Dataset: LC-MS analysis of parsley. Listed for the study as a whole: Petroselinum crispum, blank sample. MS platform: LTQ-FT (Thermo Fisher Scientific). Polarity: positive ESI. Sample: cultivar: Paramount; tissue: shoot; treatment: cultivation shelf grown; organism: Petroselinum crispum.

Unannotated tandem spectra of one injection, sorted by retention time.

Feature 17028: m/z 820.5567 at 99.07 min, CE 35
317.2670 22
524.5674 19
564.8245 18
567.7449 16
587.9153 17
590.7050 29
593.2416 16
634.9435 29
657.6597 64
706.7640 17
761.6972 47
801.4355 34
802.8431 100
803.6558 61

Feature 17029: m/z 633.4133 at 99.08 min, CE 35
263.1514 11
333.3702 10
449.3466 15
451.4009 13
555.4727 13
564.3910 9
573.3882 19
575.1078 26
577.6234 10
586.6786 12
588.5397 12
601.4878 12
614.4819 60
615.3699 100

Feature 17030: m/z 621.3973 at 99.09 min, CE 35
181.1941 19
295.3115 20
369.3484 44
387.3960 63
405.3762 64
423.2892 43
431.3326 20
529.5707 21
561.3181 100
562.4729 19
574.5334 17
589.4930 24
602.5424 75
603.5965 80

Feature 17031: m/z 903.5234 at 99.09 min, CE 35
453.3113 12
454.4407 12
471.3847 76
472.4456 76
557.5016 13
558.5251 26
575.5389 49
576.5515 100
636.4719 14
704.7064 16
722.5916 20
739.6566 8
740.4393 36
886.6469 15

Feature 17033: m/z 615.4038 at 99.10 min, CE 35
221.1046 4
261.2598 5
299.2336 4
377.3395 5
378.3593 4
390.4722 6
430.4811 15
448.4438 4
540.4634 4
558.4580 21
559.4888 6
580.3392 4
598.4273 100
599.5120 19

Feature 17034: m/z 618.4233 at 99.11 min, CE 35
221.1529 7
247.0742 5
315.1143 5
378.2149 5
411.9591 5
430.9196 11
505.5718 6
525.5837 6
559.5446 16
560.6268 6
581.4913 8
599.3935 100
600.4539 30
601.3434 5

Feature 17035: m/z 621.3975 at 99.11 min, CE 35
279.2781 24
297.2626 34
369.2522 68
387.1826 59
405.2311 64
423.4283 49
529.5424 32
561.4314 100
576.7849 27
585.5383 24
589.2084 27
593.5256 26
602.4757 79
603.3975 88

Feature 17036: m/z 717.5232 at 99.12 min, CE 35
339.7620 25
369.3596 20
517.4251 14
544.2756 15
545.3925 43
585.7385 20
617.2410 19
629.3192 12
644.9551 17
671.4223 14
689.8066 18
699.5300 100
701.7339 17
702.5576 11

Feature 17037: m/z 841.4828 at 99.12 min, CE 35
353.2353 22
397.2791 16
471.4090 61
526.7985 19
527.5200 100
549.0401 20
563.4725 24
658.6542 32
677.4775 66
739.7789 20
751.8215 17
797.8023 18
822.6855 71
823.7415 63

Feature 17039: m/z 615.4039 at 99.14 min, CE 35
221.2000 4
247.1701 4
262.2047 4
298.2519 4
299.3354 5
390.3375 6
430.3882 18
524.5895 4
556.7375 4
558.4491 22
559.5047 6
580.4302 8
598.4570 100
599.6124 26

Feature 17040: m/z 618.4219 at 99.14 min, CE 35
247.0248 9
379.2017 6
430.6910 6
431.4420 11
505.5577 7
525.3329 7
557.5500 6
559.5117 30
560.4641 11
563.5941 8
573.1856 9
581.5125 15
599.4630 100
600.4510 34

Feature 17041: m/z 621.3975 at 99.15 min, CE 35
369.3101 40
387.3934 60
405.2293 34
511.5691 20
529.6429 20
533.2106 20
559.4561 20
561.4019 89
562.3942 20
563.5089 49
589.2117 19
593.4626 34
602.5712 100
603.6455 74

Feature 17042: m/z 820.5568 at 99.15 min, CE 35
495.3228 11
548.3284 16
549.5461 37
590.1483 10
657.7078 100
700.3491 10
702.9434 11
705.5482 11
707.5928 9
775.5923 19
789.8046 9
802.6911 19
803.6069 38
804.4062 21

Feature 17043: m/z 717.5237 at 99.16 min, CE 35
210.9997 26
336.2903 33
389.4548 27
391.2919 19
405.2244 19
407.3383 29
519.2790 32
545.4052 59
547.8065 26
591.5297 25
605.7559 21
671.4997 35
698.6832 47
699.5599 100

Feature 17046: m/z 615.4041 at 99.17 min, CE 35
261.2140 3
300.2668 3
352.1986 3
378.3452 4
430.3815 15
431.2688 4
446.4502 3
447.3882 3
540.1973 3
558.4472 19
559.4731 4
580.4408 6
598.4543 100
599.4484 18

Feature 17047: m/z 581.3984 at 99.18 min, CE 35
209.1587 9
299.2471 12
377.3857 9
395.4009 14
413.3486 37
435.5132 8
481.5023 13
497.4893 9
505.5943 10
521.4363 9
523.5292 27
539.4532 19
562.7292 17
563.4922 100

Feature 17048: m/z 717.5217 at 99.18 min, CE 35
331.2704 35
401.4164 38
405.3774 39
519.6025 39
525.3518 35
544.5060 57
545.4253 79
561.5502 32
657.5146 25
671.5424 55
685.6704 31
689.7421 33
698.9344 61
699.7540 100

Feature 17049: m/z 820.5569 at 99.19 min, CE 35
333.2982 12
495.4456 12
549.5132 14
574.5323 12
631.1024 9
635.4752 13
647.6409 10
657.5856 100
658.7575 10
761.1064 11
768.5166 9
775.3096 10
802.7083 25
803.5028 25

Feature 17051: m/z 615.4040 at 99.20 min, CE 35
221.2451 5
247.2406 5
261.2899 5
285.2300 5
287.3320 5
311.2740 5
363.3486 5
377.2506 7
429.4321 21
539.3742 5
557.5462 22
579.4119 4
596.8506 12
597.4672 100

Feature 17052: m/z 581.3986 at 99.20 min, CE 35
275.1881 6
299.3263 7
311.3181 9
373.2846 6
383.3759 7
395.3316 14
413.3468 21
463.4791 6
481.3598 10
505.4653 10
523.4072 13
525.4416 6
539.5242 8
563.4449 100

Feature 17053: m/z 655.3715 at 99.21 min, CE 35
457.4068 3
491.4081 9
505.3365 4
539.3659 10
549.4891 23
563.4252 20
579.4651 2
597.4238 100
623.4559 2
636.7235 8
637.5147 11

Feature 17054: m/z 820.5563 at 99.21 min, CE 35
367.4390 27
485.7241 19
495.3871 47
549.4499 23
613.5633 19
619.9606 26
635.3632 26
642.9457 26
657.5951 100
695.6127 20
763.1924 24
802.5738 36
803.4639 43
804.4537 23

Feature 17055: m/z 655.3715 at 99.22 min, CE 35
457.3793 2
491.3752 11
505.3372 6
506.4321 2
539.4268 8
540.3274 2
549.4415 32
550.5423 5
563.4421 24
564.5117 7
597.4025 100
598.5421 40
637.4333 13
638.4826 6

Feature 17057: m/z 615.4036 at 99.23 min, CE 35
221.0560 4
247.1235 5
261.2660 6
299.3256 4
351.3037 4
363.2460 4
377.2603 6
389.1910 6
429.3496 17
447.3867 4
509.3046 4
557.5060 15
579.4453 6
597.4267 100

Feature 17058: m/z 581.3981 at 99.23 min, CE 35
221.1172 6
247.2611 7
273.2395 6
311.1229 9
347.3439 6
373.2494 6
395.4689 10
413.3979 25
481.4865 13
505.4821 11
521.5378 6
523.3885 15
539.5497 8
563.4282 100

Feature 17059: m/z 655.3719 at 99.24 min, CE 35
457.4269 3
491.3278 10
505.4039 7
539.4819 10
549.4677 30
563.4126 18
597.4372 100
636.6492 8
637.5121 10

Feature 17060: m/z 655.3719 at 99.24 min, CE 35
457.3958 4
491.3484 9
492.3729 4
505.5204 5
539.3802 9
540.5809 4
549.3636 31
550.4276 9
563.3661 22
564.3935 6
597.4473 100
598.4713 35
637.4745 13
638.4012 6

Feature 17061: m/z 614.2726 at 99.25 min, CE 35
383.1340 14
429.3325 11
463.3649 100
464.3386 19
467.7703 13
469.4272 13
521.3375 17
541.7876 13
553.5908 12
567.2130 15
572.3846 14
583.3823 12
595.3232 78
596.4781 38

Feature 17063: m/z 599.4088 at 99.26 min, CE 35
299.2310 16
365.2506 22
373.3923 16
377.4296 32
383.3174 18
417.4788 24
431.3912 40
459.4066 18
499.4837 20
507.3513 19
541.5443 29
563.5707 38
580.9150 22
581.5739 100

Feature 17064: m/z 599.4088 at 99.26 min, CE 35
233.2081 17
301.2161 11
365.2306 13
377.3958 32
391.3856 12
417.3588 14
431.3663 31
459.3113 14
499.4728 13
541.5519 19
563.5551 28
581.4141 100
582.5104 40
583.4396 21

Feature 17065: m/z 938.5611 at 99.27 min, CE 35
417.3317 7
431.0731 6
664.3884 8
738.9358 7
776.2121 7
837.8376 8
850.6823 7
867.3060 9
869.7319 6
877.6419 7
896.7652 7
903.4472 100
919.6197 36
920.3895 28

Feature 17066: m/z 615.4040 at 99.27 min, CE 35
247.0252 6
261.1306 6
273.2731 5
299.2335 6
311.2343 5
377.3589 6
389.3237 8
429.3156 25
445.4619 6
447.3489 5
557.4730 22
558.4644 7
597.4697 100
598.4771 33

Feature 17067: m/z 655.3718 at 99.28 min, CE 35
457.3093 4
491.4296 10
505.4308 5
539.4629 11
549.4780 25
563.4871 17
597.4589 100
636.6403 6
637.4810 10

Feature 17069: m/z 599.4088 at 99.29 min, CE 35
233.1251 17
273.1353 12
299.2518 12
365.3808 13
377.2805 26
383.4474 10
413.3618 14
417.4163 13
459.3396 12
499.4035 12
541.3611 17
557.5685 12
563.5768 21
581.5275 100

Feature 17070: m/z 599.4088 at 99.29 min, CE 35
233.1921 13
247.1747 12
365.3845 18
377.3253 35
417.3152 22
431.3707 31
459.3307 15
499.3710 17
541.5470 26
542.4485 13
563.4938 19
581.4942 100
582.5129 41
583.3957 19

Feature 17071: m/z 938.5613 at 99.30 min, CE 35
417.2538 13
418.0182 20
627.1406 12
659.0876 17
660.2166 19
712.8702 17
739.6201 12
764.6590 13
867.5330 17
884.5771 18
894.0244 22
903.3647 100
919.6047 65
920.7766 32

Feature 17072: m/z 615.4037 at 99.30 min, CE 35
221.1604 8
247.2391 7
261.2154 10
285.2886 6
299.2947 6
351.3020 6
377.3555 6
389.4061 8
429.3927 22
430.4834 6
557.3877 16
558.4379 5
597.4500 100
598.5926 40

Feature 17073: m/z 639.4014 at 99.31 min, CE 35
389.3646 3
441.3041 3
457.4397 6
475.5025 6
489.4002 5
515.5070 10
529.4823 3
533.3690 15
547.4704 29
563.4776 39
581.4756 100
597.3549 3
603.6391 5
621.4888 99

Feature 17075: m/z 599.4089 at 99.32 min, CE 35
209.1475 16
221.2120 13
233.2397 12
365.3438 16
377.3375 28
383.3800 11
391.3279 9
413.3668 10
417.3918 15
431.3862 37
507.4866 13
541.4526 22
563.4637 22
581.4260 100

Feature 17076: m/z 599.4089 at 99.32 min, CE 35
221.0293 12
233.2302 12
365.3794 15
373.2286 11
377.2810 25
417.3525 14
431.4227 25
459.4161 13
541.4848 19
557.5002 13
563.4582 22
581.4823 100
582.4968 36
583.4650 21

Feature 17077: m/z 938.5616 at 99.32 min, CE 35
469.4774 11
575.7163 13
658.2067 12
685.9140 16
720.3030 10
739.4485 10
774.1549 14
825.6328 19
885.6054 18
893.5483 11
902.7844 29
903.5508 100
919.5769 41
920.4412 42

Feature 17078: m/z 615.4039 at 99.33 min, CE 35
247.2538 5
261.1818 9
285.2292 6
311.2696 6
389.2596 5
429.3690 21
430.4140 6
497.4859 5
523.3403 5
539.4390 6
557.4843 16
558.4490 7
597.4711 100
598.4664 39

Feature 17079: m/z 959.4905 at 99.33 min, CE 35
471.3135 10
527.3326 16
795.4734 100
882.8401 3
899.7010 3
913.8556 2
923.7388 2
941.3698 5

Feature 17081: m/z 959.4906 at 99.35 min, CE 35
471.2975 4
527.3324 11
654.8113 2
795.5563 100
914.1799 3
914.9694 2
930.4800 2
940.8727 4
941.6211 7

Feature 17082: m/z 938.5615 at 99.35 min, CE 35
471.5439 4
575.5265 3
721.4557 3
739.4182 11
885.3740 8
903.3848 100

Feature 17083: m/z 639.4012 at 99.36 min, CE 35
389.1276 5
441.3790 3
457.3486 8
475.4337 4
489.3879 4
515.5115 9
529.5305 4
533.3886 16
547.5423 24
563.4521 36
581.4512 97
597.2884 3
603.5729 7
621.4882 100

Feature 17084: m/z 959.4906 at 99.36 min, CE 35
471.3101 13
472.1241 4
527.2881 15
528.2758 4
663.2932 4
674.2573 6
715.0827 3
795.4880 100
796.5656 42
880.8942 2
941.6299 3
942.7098 4

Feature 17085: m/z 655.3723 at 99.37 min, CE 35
457.3698 5
491.4377 11
492.4611 6
505.5284 4
539.3527 11
540.5363 5
549.3946 32
550.3878 10
563.4105 27
564.4247 8
597.4094 100
598.5397 38
637.4564 21
638.4581 6

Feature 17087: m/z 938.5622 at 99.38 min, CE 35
471.4314 2
557.4108 2
575.5035 2
721.5118 3
739.4131 12
885.4449 6
903.3851 100
920.5615 2

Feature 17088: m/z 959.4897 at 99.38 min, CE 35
471.4127 13
514.7848 2
524.4052 3
527.2845 12
631.2294 3
651.9489 5
783.8461 2
787.8388 3
795.4310 100
796.1241 3
847.5197 2
915.9144 3
924.0522 3
940.9858 3

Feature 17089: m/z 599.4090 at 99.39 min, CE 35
209.1820 8
365.3352 9
366.3688 8
378.3011 18
418.4553 10
432.4443 17
460.4164 9
500.4733 8
524.5190 9
542.5276 19
558.5609 8
564.5610 22
582.5403 100
583.4507 58

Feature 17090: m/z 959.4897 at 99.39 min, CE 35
471.3079 22
527.3220 14
745.4892 2
795.5073 100
796.6336 46
803.9345 2
923.6575 2
941.4490 2

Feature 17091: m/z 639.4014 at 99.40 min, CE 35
389.4095 5
457.4276 7
475.4119 5
489.4547 4
515.4638 12
529.4597 5
533.3687 13
547.4221 23
563.5743 35
581.4631 96
597.3511 4
603.6312 7
611.4217 3
621.4647 100

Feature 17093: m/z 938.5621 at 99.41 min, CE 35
557.5484 2
575.4487 3
721.5089 4
739.3496 12
885.1810 5
885.8019 3
902.6334 6
903.4274 100

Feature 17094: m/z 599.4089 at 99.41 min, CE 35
377.3904 9
378.3671 22
379.4050 8
414.3052 7
415.3169 7
418.3675 8
431.3321 8
432.4371 13
500.5099 11
542.5623 18
558.1772 10
564.5109 12
582.5245 100
583.4510 40

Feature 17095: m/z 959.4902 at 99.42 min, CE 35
471.3432 10
527.3214 13
528.2988 2
710.2422 3
795.4944 100
796.5019 36
859.5273 3
900.9725 3
923.5261 2
941.5500 3

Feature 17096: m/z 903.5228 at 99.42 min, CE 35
419.4730 9
453.2161 19
471.3599 100
496.5526 40
557.5468 24
575.4813 75
635.2673 8
721.4832 15
738.8886 14
739.5694 21
788.8275 7
867.4052 7
884.3891 18
885.5840 35

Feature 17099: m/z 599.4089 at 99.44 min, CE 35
365.3548 7
366.3256 9
377.3622 12
378.3444 21
414.1799 8
418.4173 11
432.4014 20
500.4708 8
524.2986 10
542.4724 19
558.5720 12
564.5107 21
582.5093 100
583.4811 36

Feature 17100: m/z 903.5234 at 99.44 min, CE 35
471.3684 100
496.3847 56
497.4568 14
557.5505 35
575.4549 76
623.4568 7
635.4590 13
721.4387 19
739.3565 19
829.7044 7
849.6919 6
867.0772 8
884.9802 26
885.7009 11

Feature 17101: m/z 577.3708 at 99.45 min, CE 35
243.0731 20
325.0472 17
335.2202 17
371.4271 20
381.2835 14
389.3542 40
407.3829 65
503.3638 25
517.3888 24
519.5193 14
541.3925 22
558.4276 96
559.5339 100
560.3758 27

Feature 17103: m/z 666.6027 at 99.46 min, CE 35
300.2953 11
311.3875 18
406.4153 8
431.5202 11
463.9063 8
472.3948 9
500.5707 8
534.6257 8
609.4116 9
621.1600 9
630.7694 10
635.5923 12
639.4377 8
648.5026 100

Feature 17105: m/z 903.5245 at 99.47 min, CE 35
453.3690 18
471.4152 100
496.5328 40
557.5201 34
575.6033 100
625.3751 7
703.6058 12
721.4620 17
739.2423 16
739.8755 8
859.3707 7
867.7318 8
884.9141 32
885.6341 20

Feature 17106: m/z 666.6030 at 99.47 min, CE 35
308.3418 38
336.0746 28
413.3925 33
536.4455 30
541.2396 33
573.9150 41
581.1451 31
591.8388 27
606.4927 57
607.4860 25
608.5350 28
637.8420 23
648.4351 100
649.4410 43

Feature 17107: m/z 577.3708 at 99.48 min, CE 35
308.2426 38
365.3419 18
371.2553 33
389.2396 60
407.4561 35
425.4175 18
489.4377 17
517.5648 20
518.7653 20
531.5126 17
541.5132 29
544.6910 16
558.5695 100
559.5616 96

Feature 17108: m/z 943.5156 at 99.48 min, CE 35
455.3142 14
511.4448 13
615.5604 13
779.5810 100
907.4131 3

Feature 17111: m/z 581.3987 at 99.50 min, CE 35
247.1984 12
311.2955 12
312.1786 10
395.3513 19
413.4144 43
414.3368 12
481.3449 15
505.3913 14
506.3220 11
523.4623 25
524.5229 14
539.6006 14
563.4353 100
564.4954 60

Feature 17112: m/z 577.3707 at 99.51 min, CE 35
170.0944 20
293.1782 17
315.1922 26
326.3267 23
389.4457 51
396.1823 21
407.3864 34
418.4291 15
516.4763 15
517.5436 30
518.4090 17
540.6257 18
558.3905 77
559.4566 100

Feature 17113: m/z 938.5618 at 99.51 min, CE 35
472.3453 3
558.5563 2
576.5237 3
722.5513 5
739.6631 4
740.4650 11
868.5096 3
886.3543 11
903.8072 10
904.4520 100

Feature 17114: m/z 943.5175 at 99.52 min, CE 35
455.3198 22
511.3250 15
615.5630 12
779.5621 100
907.3538 3

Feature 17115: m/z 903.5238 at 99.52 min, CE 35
453.4449 10
471.3516 100
472.2216 6
496.5948 5
557.4695 28
575.4612 93
576.5912 6
635.2708 9
693.5870 5
703.5534 8
721.4444 19
739.4847 15
885.4886 19
886.6689 4

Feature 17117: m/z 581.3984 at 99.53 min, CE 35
247.2236 10
269.1986 12
299.2938 12
311.2969 10
363.2892 10
373.3054 9
395.3660 13
413.2946 44
414.4127 9
481.5438 12
523.5669 20
539.6270 11
563.4657 100
564.4915 55

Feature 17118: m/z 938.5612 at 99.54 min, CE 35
472.3774 3
575.5611 2
576.5863 4
722.2687 4
739.5222 3
740.3885 13
886.5485 9
904.4429 100

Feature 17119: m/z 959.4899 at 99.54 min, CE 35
341.4075 2
471.3239 14
472.4086 13
527.3262 16
528.3719 17
529.4018 6
795.6315 32
796.5493 100
797.6290 32
942.5249 4
943.7739 7

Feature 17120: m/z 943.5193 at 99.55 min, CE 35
455.3994 25
511.4307 20
615.5914 10
779.5670 100
907.0983 2

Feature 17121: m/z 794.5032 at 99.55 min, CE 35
461.3340 11
481.5540 13
583.7103 12
585.3914 12
595.3215 12
611.3774 9
613.4561 29
626.5587 9
679.8448 11
727.2940 13
733.7936 17
749.5418 26
751.7725 23
777.4290 100

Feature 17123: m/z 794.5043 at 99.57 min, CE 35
485.4548 22
514.3130 28
567.6077 27
613.3248 84
644.4879 22
668.6313 30
707.6645 28
733.1892 25
734.3657 23
736.5039 25
749.6827 23
750.4857 24
757.6171 21
776.5688 100

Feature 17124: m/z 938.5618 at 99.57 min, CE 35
472.3158 2
722.5304 3
739.6147 3
740.4804 10
868.5058 3
886.6019 8
903.8172 12
904.4641 100

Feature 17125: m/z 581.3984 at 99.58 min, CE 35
247.2329 14
269.2073 11
273.1968 12
299.1981 10
311.2462 15
395.3524 15
413.2901 45
414.3820 14
481.4008 11
505.3942 14
523.4648 19
539.4332 12
563.4570 100
564.5005 53

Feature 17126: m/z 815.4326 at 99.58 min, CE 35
318.9962 10
505.3280 11
507.2186 100
519.3547 10
520.5276 16
565.3863 58
691.6807 12
717.2287 27
754.8315 11
757.6885 14
769.7889 15
779.1133 10
796.5380 27
797.6240 18

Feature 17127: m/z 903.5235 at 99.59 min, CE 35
453.2866 9
471.3571 100
472.2550 4
539.4495 4
557.5533 27
575.4984 86
576.5405 4
635.4331 11
693.6535 5
703.5698 11
721.5593 17
739.4492 21
867.5444 7
885.4732 16

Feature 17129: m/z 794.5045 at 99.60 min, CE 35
355.2415 16
387.4296 17
467.0817 23
514.4163 22
555.2866 21
567.5518 21
597.3825 18
612.3907 15
613.4328 100
619.5969 55
736.9312 15
748.7235 33
775.6595 26
776.6756 77

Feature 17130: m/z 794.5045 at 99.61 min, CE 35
395.2267 27
527.2916 22
571.6362 19
607.3488 28
613.5895 100
614.7414 26
683.5424 20
720.0051 20
733.1084 41
735.7405 41
749.5547 21
759.4694 22
777.0547 49
777.8702 80

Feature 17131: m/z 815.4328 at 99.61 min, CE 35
507.2668 100
535.2706 16
537.4030 19
565.4157 29
567.2996 16
602.6317 12
614.6088 13
684.9824 14
702.9230 14
717.3652 14
778.5671 13
779.4896 15
796.6677 28
797.5607 29

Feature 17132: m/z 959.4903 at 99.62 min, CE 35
471.2862 17
472.1890 11
473.3683 6
527.3246 11
528.2831 14
529.3643 4
795.7545 30
796.5367 100
797.4875 35
942.9551 3
943.7623 6

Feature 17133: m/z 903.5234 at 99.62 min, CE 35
325.2836 3
453.3612 13
471.3882 100
539.4691 4
557.4943 24
575.4898 71
635.3585 11
685.6085 2
703.4814 9
721.5144 17
739.3849 21
867.6625 4
884.9545 4
885.5854 14

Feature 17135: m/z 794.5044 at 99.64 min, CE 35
266.9965 32
324.3674 60
350.2553 42
511.5708 43
541.6241 86
597.3920 32
613.4025 100
649.5694 33
660.4424 45
720.6457 50
748.5063 58
749.9898 53
775.9199 48
776.8943 55

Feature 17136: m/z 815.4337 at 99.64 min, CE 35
488.5479 13
507.4102 100
519.5391 16
563.3128 12
565.4020 78
607.6154 12
615.0649 14
657.5872 19
681.4229 12
755.7880 25
769.5681 13
782.4726 16
796.5254 36
797.6484 54

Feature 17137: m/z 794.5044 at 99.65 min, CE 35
287.3113 44
403.0906 22
592.3031 25
613.5602 100
622.8262 44
623.4547 43
664.3837 22
717.6689 23
731.4694 26
733.7818 33
737.6866 61
759.5540 32
776.7034 40
777.5611 70

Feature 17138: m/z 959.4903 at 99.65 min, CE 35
471.4611 14
472.3293 11
473.3400 5
527.3845 20
528.3469 25
529.4244 6
615.6495 3
633.2263 5
795.5035 27
796.5519 100
797.5821 49
809.5707 4
942.6472 9
943.5584 5

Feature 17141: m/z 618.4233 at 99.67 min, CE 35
221.0778 9
247.2275 5
318.3489 5
447.2870 8
525.5267 10
557.4545 8
559.6011 13
560.6110 5
561.6236 8
573.3876 6
581.5449 15
582.3451 7
599.4620 100
600.4229 50

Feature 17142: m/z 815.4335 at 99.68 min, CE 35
503.3923 6
507.3315 100
508.2847 13
537.5107 12
550.3857 6
565.4034 54
566.3288 8
653.5925 8
717.8541 10
755.8328 6
756.7797 8
771.1690 8
797.5381 44
798.7072 21
